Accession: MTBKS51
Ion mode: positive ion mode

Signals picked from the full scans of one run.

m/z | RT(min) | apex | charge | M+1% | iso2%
635.600 | 16.67 | 8.5e1 | - | - | -
417.309 | 16.67 | 6.1e1 | - | - | -
609.611 | 16.67 | 6.0e1 | - | - | -
450.392 | 16.68 | 1.1e2 | - | - | -
506.452 | 16.68 | 1.1e2 | - | - | -
492.439 | 16.68 | 9.8e1 | - | - | -
530.423 | 16.68 | 9.6e1 | - | - | -
662.641 | 16.68 | 9.3e1 | - | - | -
532.475 | 16.68 | 9.1e1 | - | - | -
427.384 | 16.68 | 7.5e1 | - | - | -
674.651 | 16.68 | 7.0e1 | - | - | -
368.299 | 16.68 | 5.7e1 | - | - | -
697.589 | 16.68 | 5.6e1 | - | - | -
365.283 | 16.68 | 4.9e1 | - | - | -
832.244 | 16.68 | 3.6e1 | - | - | -
536.498 | 16.68 | 1.3e2 | - | - | -
452.394 | 16.68 | 1.3e2 | - | - | -
443.334 | 16.68 | 9.6e1 | - | - | -
598.514 | 16.68 | 8.8e1 | - | - | -
377.298 | 16.68 | 7.5e1 | - | - | -
678.672 | 16.68 | 6.0e1 | - | - | -
557.447 | 16.69 | 1.3e2 | - | - | -
419.345 | 16.69 | 1.1e2 | - | - | -
415.291 | 16.69 | 1.1e2 | - | - | -
495.447 | 16.69 | 9.1e1 | - | - | -
652.658 | 16.69 | 7.6e1 | - | - | -
690.669 | 16.69 | 6.9e1 | - | - | -
429.317 | 16.69 | 6.3e1 | - | - | -
686.635 | 16.69 | 5.9e1 | - | - | -
291.247 | 16.69 | 5.6e1 | - | - | -
837.614 | 16.69 | 3.9e1 | - | - | -
527.531 | 16.69 | 3.3e1 | - | - | -
489.404 | 16.70 | 1.3e2 | - | - | -
551.515 | 16.70 | 1.0e2 | - | - | -
420.352 | 16.70 | 4.9e1 | - | - | -
637.642 | 16.70 | 4.6e1 | - | - | -
195.121 | 16.70 | 3.1e1 | - | - | -
576.534 | 16.71 | 1.4e2 | - | - | -
397.336 | 16.71 | 7.9e1 | - | - | -
533.364 | 16.71 | 7.4e1 | - | - | -
500.397 | 16.71 | 6.9e1 | - | - | -
712.621 | 16.71 | 6.2e1 | - | - | -
355.294 | 16.71 | 5.8e1 | - | - | -
837.605 | 16.71 | 4.5e1 | - | - | -
625.640 | 16.71 | 4.3e1 | - | - | -
783.573 | 16.72 | 9.9e1 | - | - | -
261.143 | 16.72 | 8.6e1 | - | - | -
793.566 | 16.72 | 4.7e1 | - | - | -
352.298 | 16.72 | 3.8e1 | - | - | -
670.562 | 16.73 | 1.0e2 | - | - | -
642.557 | 16.73 | 1.0e2 | - | - | -
653.519 | 16.73 | 8.0e1 | - | - | -
526.524 | 16.73 | 7.6e1 | - | - | -
389.279 | 16.73 | 6.2e1 | - | - | -
704.521 | 16.73 | 3.9e1 | - | - | -
639.654 | 16.73 | 3.9e1 | - | - | -
383.327 | 16.73 | 3.8e1 | - | - | -
582.585 | 16.73 | 1.2e2 | - | - | -
488.394 | 16.73 | 9.0e1 | - | - | -
405.309 | 16.73 | 6.0e1 | - | - | -
336.289 | 16.73 | 5.4e1 | - | - | -
611.623 | 16.73 | 4.2e1 | - | - | -
424.362 | 16.74 | 1.3e2 | - | - | -
455.396 | 16.74 | 1.3e2 | - | - | -
610.606 | 16.74 | 1.0e2 | - | - | -
660.504 | 16.74 | 7.0e1 | - | - | -
834.236 | 16.74 | 4.2e1 | - | - | -
382.331 | 16.74 | 3.9e1 | - | - | -
618.584 | 16.75 | 1.4e2 | 1 | 56 | -
628.532 | 16.75 | 1.3e2 | - | - | -
466.408 | 16.75 | 1.1e2 | - | - | -
626.537 | 16.75 | 1.0e2 | - | - | -
505.431 | 16.75 | 1.0e2 | - | - | -
517.445 | 16.75 | 9.7e1 | - | - | -
624.626 | 16.75 | 9.5e1 | - | - | -
492.428 | 16.75 | 9.2e1 | - | - | -
699.573 | 16.75 | 7.3e1 | - | - | -
102.085 | 16.75 | 7.1e1 | - | - | -
639.524 | 16.75 | 6.7e1 | - | - | -
417.313 | 16.75 | 6.0e1 | - | - | -
660.493 | 16.75 | 5.7e1 | - | - | -
444.342 | 16.75 | 5.2e1 | - | - | -
702.545 | 16.76 | 1.2e2 | - | - | -
657.547 | 16.76 | 1.1e2 | - | - | -
636.636 | 16.76 | 1.1e2 | - | - | -
540.538 | 16.76 | 9.7e1 | - | - | -
481.434 | 16.76 | 9.4e1 | - | - | -
367.303 | 16.76 | 8.3e1 | - | - | -
581.467 | 16.76 | 6.2e1 | - | - | -
402.284 | 16.76 | 5.2e1 | - | - | -
541.446 | 16.77 | 1.1e2 | - | - | -
655.552 | 16.77 | 1.0e2 | - | - | -
478.415 | 16.77 | 9.9e1 | - | - | -
581.581 | 16.77 | 8.9e1 | - | - | -
381.319 | 16.77 | 7.9e1 | - | - | -
644.610 | 16.77 | 6.9e1 | - | - | -
402.291 | 16.77 | 6.1e1 | - | - | -
291.247 | 16.77 | 4.6e1 | - | - | -
570.600 | 16.77 | 4.0e1 | - | - | -
772.603 | 16.77 | 3.8e1 | - | - | -
560.493 | 16.78 | 1.2e2 | - | - | -
452.399 | 16.78 | 1.1e2 | - | - | -
650.649 | 16.78 | 9.2e1 | - | - | -
621.595 | 16.78 | 8.7e1 | - | - | -
611.498 | 16.78 | 7.9e1 | - | - | -
924.275 | 16.78 | 5.5e1 | - | - | -
789.601 | 16.78 | 5.3e1 | - | - | -
925.278 | 16.78 | 5.2e1 | 1 | 94 | -
865.684 | 16.78 | 3.2e1 | - | - | -
477.402 | 16.78 | 1.3e2 | - | - | -
429.311 | 16.78 | 7.8e1 | - | - | -
742.628 | 16.78 | 6.2e1 | - | - | -
686.647 | 16.78 | 5.3e1 | - | - | -
540.436 | 16.79 | 9.2e1 | - | - | -
488.386 | 16.79 | 7.6e1 | - | - | -
419.331 | 16.79 | 7.2e1 | - | - | -
672.627 | 16.79 | 6.7e1 | - | - | -
706.698 | 16.79 | 5.7e1 | - | - | -
678.685 | 16.79 | 5.5e1 | - | - | -
920.705 | 16.79 | 3.7e1 | - | - | -
629.541 | 16.80 | 1.2e2 | - | - | -
670.569 | 16.80 | 1.1e2 | - | - | -
664.659 | 16.80 | 8.5e1 | - | - | -
688.655 | 16.80 | 8.0e1 | - | - | -
624.636 | 16.80 | 7.9e1 | - | - | -
512.520 | 16.80 | 6.1e1 | - | - | -
313.233 | 16.80 | 5.9e1 | - | - | -
322.294 | 16.80 | 3.8e1 | - | - | -
215.126 | 16.80 | 3.8e1 | - | - | -
589.501 | 16.81 | 1.4e2 | - | - | -
601.496 | 16.81 | 1.3e2 | - | - | -
595.586 | 16.81 | 9.6e1 | - | - | -
489.336 | 16.81 | 8.5e1 | - | - | -
554.453 | 16.81 | 8.3e1 | - | - | -
681.576 | 16.81 | 7.0e1 | - | - | -
726.630 | 16.81 | 5.8e1 | - | - | -
686.532 | 16.81 | 5.1e1 | - | - | -
795.572 | 16.81 | 4.5e1 | - | - | -
611.631 | 16.81 | 4.5e1 | - | - | -
406.339 | 16.81 | 4.3e1 | - | - | -
716.695 | 16.81 | 3.8e1 | - | - | -
411.361 | 16.82 | 1.0e2 | - | - | -
403.297 | 16.82 | 8.5e1 | - | - | -
369.308 | 16.82 | 6.3e1 | - | - | -
472.368 | 16.82 | 6.1e1 | - | - | -
615.168 | 16.82 | 5.3e1 | - | - | -
470.463 | 16.82 | 3.9e1 | - | - | -
802.635 | 16.82 | 3.4e1 | - | - | -
522.489 | 16.83 | 1.4e2 | - | - | -
700.569 | 16.83 | 1.3e2 | - | - | -
678.674 | 16.83 | 8.0e1 | - | - | -
433.342 | 16.83 | 7.8e1 | - | - | -
397.338 | 16.83 | 5.9e1 | - | - | -
745.580 | 16.83 | 5.7e1 | - | - | -
632.596 | 16.84 | 1.3e2 | - | - | -
599.494 | 16.84 | 1.2e2 | - | - | -
495.449 | 16.84 | 9.1e1 | - | - | -
832.243 | 16.84 | 6.2e1 | - | - | -
409.343 | 16.84 | 5.9e1 | - | - | -
556.577 | 16.84 | 3.6e1 | - | - | -
215.122 | 16.84 | 3.4e1 | - | - | -
554.548 | 16.84 | 1.1e2 | - | - | -
521.472 | 16.84 | 8.6e1 | - | - | -
674.646 | 16.84 | 7.9e1 | - | - | -
595.598 | 16.84 | 7.2e1 | - | - | -
407.336 | 16.84 | 6.8e1 | - | - | -
644.495 | 16.84 | 6.7e1 | - | - | -
662.488 | 16.84 | 3.8e1 | - | - | -
512.411 | 16.85 | 1.3e2 | - | - | -
452.391 | 16.85 | 1.3e2 | - | - | -
605.545 | 16.86 | 1.3e2 | - | - | -
582.582 | 16.86 | 1.3e2 | - | - | -
508.461 | 16.86 | 1.2e2 | - | - | -
424.360 | 16.86 | 1.2e2 | - | - | -
534.483 | 16.86 | 1.2e2 | - | - | -
423.349 | 16.86 | 1.2e2 | - | - | -
558.472 | 16.86 | 1.1e2 | - | - | -
602.552 | 16.86 | 1.1e2 | - | - | -
659.533 | 16.86 | 1.0e2 | - | - | -
540.534 | 16.86 | 1.0e2 | - | - | -
523.488 | 16.86 | 9.6e1 | - | - | -
624.638 | 16.86 | 8.2e1 | - | - | -
403.302 | 16.86 | 7.1e1 | - | - | -
426.390 | 16.86 | 6.7e1 | - | - | -
726.629 | 16.86 | 6.6e1 | - | - | -
446.337 | 16.86 | 6.6e1 | - | - | -
369.314 | 16.86 | 6.5e1 | - | - | -
595.490 | 16.86 | 6.0e1 | - | - | -
729.591 | 16.86 | 5.1e1 | - | - | -
535.461 | 16.87 | 1.3e2 | - | - | -
670.582 | 16.87 | 1.2e2 | - | - | -
684.576 | 16.87 | 1.1e2 | - | - | -
490.413 | 16.87 | 1.0e2 | - | - | -
478.410 | 16.87 | 1.0e2 | - | - | -
649.633 | 16.87 | 6.6e1 | - | - | -
747.571 | 16.87 | 5.2e1 | - | - | -
414.281 | 16.87 | 3.5e1 | - | - | -
455.386 | 16.88 | 1.3e2 | - | - | -
496.456 | 16.88 | 1.3e2 | - | - | -
632.603 | 16.88 | 1.2e2 | - | - | -
